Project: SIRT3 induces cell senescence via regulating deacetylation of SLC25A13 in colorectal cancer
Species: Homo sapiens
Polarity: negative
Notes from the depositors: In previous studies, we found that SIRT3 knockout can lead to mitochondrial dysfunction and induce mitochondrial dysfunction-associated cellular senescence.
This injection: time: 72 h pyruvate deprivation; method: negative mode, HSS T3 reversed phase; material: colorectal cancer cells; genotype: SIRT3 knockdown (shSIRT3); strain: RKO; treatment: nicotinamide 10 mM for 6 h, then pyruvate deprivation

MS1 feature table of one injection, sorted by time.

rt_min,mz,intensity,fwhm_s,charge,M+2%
0.06,222.8284,7.6e5,11,-,-
0.06,224.8255,7.1e5,12,-,-
0.11,240.9007,2.2e5,36,-,-
0.13,248.9206,4.1e5,36,-,-
0.17,134.0453,1.5e6,10,-,-
0.17,234.8544,2.4e5,40,-,-
0.21,243.8980,2.4e6,31,-,-
0.21,192.9272,2.1e6,33,1,-
0.21,245.8935,9.6e5,31,-,-
0.21,189.9299,8.2e5,38,-,-
0.21,90.9316,7.8e5,33,-,-
0.21,209.9174,4.2e5,33,-,-
0.23,101.0225,1.8e6,16,-,-
0.23,122.0228,1.1e6,12,-,-
0.26,148.9372,2.2e5,31,-,-
0.26,91.9193,1.9e5,30,-,-
0.27,194.9227,8.0e5,34,-,-
0.27,311.8506,3.6e5,29,-,-
0.27,146.9215,3.4e5,32,-,-
0.29,146.9367,2.2e6,18,-,-
0.29,338.8575,9.3e5,32,-,-
0.29,224.9199,9.1e5,35,-,-
0.29,340.8523,3.0e5,31,-,-
0.29,326.8448,2.5e5,29,-,-
0.29,208.9339,2.2e5,32,-,-
0.29,337.8610,2.0e5,31,-,-
0.31,207.9171,1.8e6,39,-,-
0.31,252.9150,1.3e6,35,-,-
0.31,309.8550,9.3e5,30,-,-
0.31,131.0331,8.6e5,13,-,-
0.31,226.9077,3.6e5,30,-,-
0.31,92.9271,3.4e5,33,-,-
0.31,191.9308,3.0e5,39,-,-
0.31,353.8463,2.5e5,35,-,-
0.31,213.9151,2.1e5,34,-,-
0.31,500.7828,2.0e5,28,-,-
0.31,269.9053,2.0e5,33,-,-
0.32,89.9238,4.8e5,32,-,-
0.32,355.8480,2.5e5,30,-,-
0.34,103.9183,2.0e6,5,-,-
0.36,310.8633,3.5e5,31,-,-
0.36,324.8572,3.4e5,28,-,-
0.36,306.8578,2.5e5,35,-,-
0.36,241.8913,2.3e5,33,-,-
0.37,131.0331,8.5e5,25,-,-
0.37,233.9454,1.9e5,35,-,-
0.39,134.0453,1.6e6,26,-,-
0.39,239.9021,4.1e5,35,-,-
0.39,163.9270,2.4e5,39,-,-
0.43,453.7844,2.5e5,24,-,-
0.43,278.8519,1.9e5,29,-,-
0.46,103.9183,2.0e6,7,-,-
0.46,195.9045,3.9e5,35,-,-
0.47,342.8233,2.2e5,29,-,-
0.51,123.9445,1.4e6,40,-,-
0.51,122.0228,1.2e6,28,-,-
0.51,145.9287,2.1e5,32,-,-
0.53,101.0225,1.8e6,15,-,-
0.53,297.8258,4.6e5,37,-,-
0.53,455.7848,2.9e5,29,-,-
0.53,507.7955,2.1e5,19,-,-
0.54,352.8522,1.3e6,30,-,-
0.54,348.8578,7.5e5,29,-,-
0.54,188.9315,6.3e5,40,-,-
0.54,231.8935,4.3e5,40,-,-
0.54,188.9112,3.4e5,41,-,-
0.54,369.8419,2.3e5,28,-,-
0.56,103.9183,2.0e6,7,1,-
0.56,205.9343,5.1e5,34,-,-
0.56,362.8739,4.6e5,38,-,-
0.56,187.9402,4.2e5,38,-,-
0.56,274.8577,2.3e5,32,-,-
0.57,233.9293,6.6e5,35,-,-
0.57,324.8447,6.2e5,33,-,-
0.57,102.9468,4.8e5,40,-,-
0.57,349.8662,4.2e5,33,-,-
0.57,87.9234,4.1e5,38,-,-
0.57,232.9298,3.5e5,38,-,-
0.57,350.8564,2.0e5,28,-,-
0.59,336.8572,1.2e6,30,-,-
0.59,308.8631,6.3e5,31,-,-
0.59,511.7902,4.6e5,25,1,-
0.59,105.9340,4.1e5,40,-,-
0.59,498.7821,3.9e5,27,1,-
0.59,236.9286,3.6e5,33,-,-
0.59,179.9346,3.5e5,40,-,-
0.59,320.8629,2.6e5,29,-,-
0.59,321.8708,2.4e5,35,-,-
0.59,229.9358,2.2e5,37,-,-
0.59,441.7845,2.1e5,24,-,-
0.59,237.9289,1.9e5,33,-,-
0.61,146.9367,2.2e6,22,-,-
0.61,305.8594,4.6e5,31,-,-
0.61,186.8959,3.4e5,37,-,-
0.63,224.9074,2.1e6,26,-,-
0.63,216.8754,1.1e6,38,-,-
0.63,104.9261,5.6e5,38,-,-
0.63,168.8853,2.4e5,37,-,-
0.63,212.8831,2.2e5,38,-,-
0.64,101.0225,1.8e6,12,-,-
0.64,242.8861,5.3e5,37,-,-
0.64,241.9100,1.9e5,34,-,-
0.66,209.9475,1.7e6,4,-,-
0.66,306.9070,1.3e6,4,-,-
0.66,148.9479,1.2e6,4,-,-
0.66,290.9476,1.1e6,4,-,-
0.66,156.9611,8.8e5,4,-,-
0.66,276.9126,7.3e5,5,-,-
0.66,102.9868,6.2e5,5,-,-
0.66,150.9451,5.0e5,4,-,-
0.66,356.1577,4.3e5,4,-,-
0.66,177.9645,4.1e5,4,-,-
0.66,338.8876,3.6e5,4,-,-
0.66,200.9512,3.2e5,4,-,-
0.66,452.8373,2.6e5,4,-,-
0.66,466.8318,2.6e5,4,-,-
0.67,114.9866,5.5e5,4,-,-
0.67,303.9111,3.7e5,5,-,-
0.69,258.9146,1.3e6,3,-,-
0.69,146.9640,5.9e5,5,-,-
0.71,634.8878,2.4e6,4,1,-
0.71,702.8751,1.8e6,4,-,-
0.71,333.9366,1.5e6,4,-,-
0.71,401.9236,1.4e6,3,-,-
0.71,770.8625,1.1e6,4,-,-
0.71,469.9116,1.1e6,4,-,-
0.71,537.8989,9.3e5,3,-,-
0.71,290.9334,8.6e5,3,-,-
0.71,838.8495,7.1e5,3,-,-
0.71,568.8994,4.7e5,3,-,-
0.71,532.8646,3.6e5,4,-,-
0.71,650.8613,3.5e5,4,-,-
0.71,718.8495,3.0e5,3,-,-
0.72,156.9736,2.4e6,3,-,-
0.72,713.8721,1.2e6,4,-,-
0.72,747.8655,1.2e6,4,1,-
0.72,224.9614,1.2e6,4,-,-
0.72,917.8345,8.7e5,4,1,-
0.72,679.8783,8.5e5,4,-,-
0.72,380.9022,8.2e5,3,-,-
0.72,358.9206,7.4e5,3,-,-
0.72,578.8663,7.0e5,4,-,-
0.72,891.8263,6.2e5,4,-,-
0.72,906.8365,5.2e5,3,-,-
0.72,84.9888,5.0e5,3,-,-
0.72,985.8207,4.8e5,4,-,-
0.72,734.8250,4.5e5,3,-,-
0.72,797.8348,4.3e5,4,-,-
0.72,974.8230,3.6e5,4,-,-
0.72,748.3664,3.4e5,4,2,-
0.74,450.9053,1.8e6,4,-,-
0.74,382.9182,1.8e6,4,-,-
0.74,518.8928,1.5e6,4,-,-
0.74,586.8795,1.3e6,4,-,-
0.74,951.8278,1.1e6,4,-,-
0.74,815.8531,1.1e6,4,1,-
0.74,606.8697,1.1e6,4,-,-
0.74,654.8668,1.1e6,4,-,-
0.74,883.8403,9.2e5,4,-,-
0.74,722.8545,8.7e5,4,-,-
0.74,1024.8059,8.2e5,4,-,-
0.74,1005.8074,8.1e5,4,-,-
0.74,645.8855,6.0e5,4,-,-
0.74,626.8718,5.6e5,4,-,-
0.74,646.8532,5.2e5,4,-,-
0.74,858.8303,4.5e5,4,-,-
0.74,755.8525,4.5e5,4,-,-
0.74,850.8110,2.4e5,4,-,-
0.75,767.3525,2.1e6,4,1,-
0.75,869.3339,1.8e6,4,-,-
0.75,759.8657,1.8e6,4,-,-
0.75,699.3660,1.7e6,4,2,-
0.75,937.3211,1.7e6,4,2,-
0.75,997.8218,1.7e6,4,-,-
0.75,1031.3139,1.7e6,3,-,-
0.75,842.8238,1.6e6,3,-,-
0.75,827.8532,1.5e6,4,-,-
0.75,665.3723,1.5e6,4,2,-
0.75,128.9576,1.3e6,6,-,-
0.75,978.7985,1.1e6,4,1,-
0.75,1039.3018,1.0e6,4,-,-
0.75,1019.8154,1.0e6,4,-,-
0.75,596.8817,8.4e5,4,-,-
0.75,877.8205,8.2e5,4,-,-
0.75,157.0100,8.0e5,4,-,-
0.75,1031.8144,7.4e5,4,-,-
0.75,1013.7934,7.2e5,4,-,-
0.75,374.9049,7.1e5,6,-,-
0.75,620.8426,7.0e5,4,-,-
0.75,971.8144,7.0e5,4,-,-
0.75,510.8788,6.9e5,4,-,-
0.75,1025.1398,6.5e5,3,-,-
0.75,775.3417,6.4e5,4,-,-
0.75,80.5410,6.3e5,4,-,-
0.75,442.8925,6.1e5,5,-,-
0.75,945.8093,5.8e5,4,-,-
0.75,926.8194,5.3e5,4,-,-
0.75,589.3968,5.2e5,4,-,-
0.75,196.9453,5.0e5,4,-,-
0.75,1027.8010,4.5e5,4,-,-
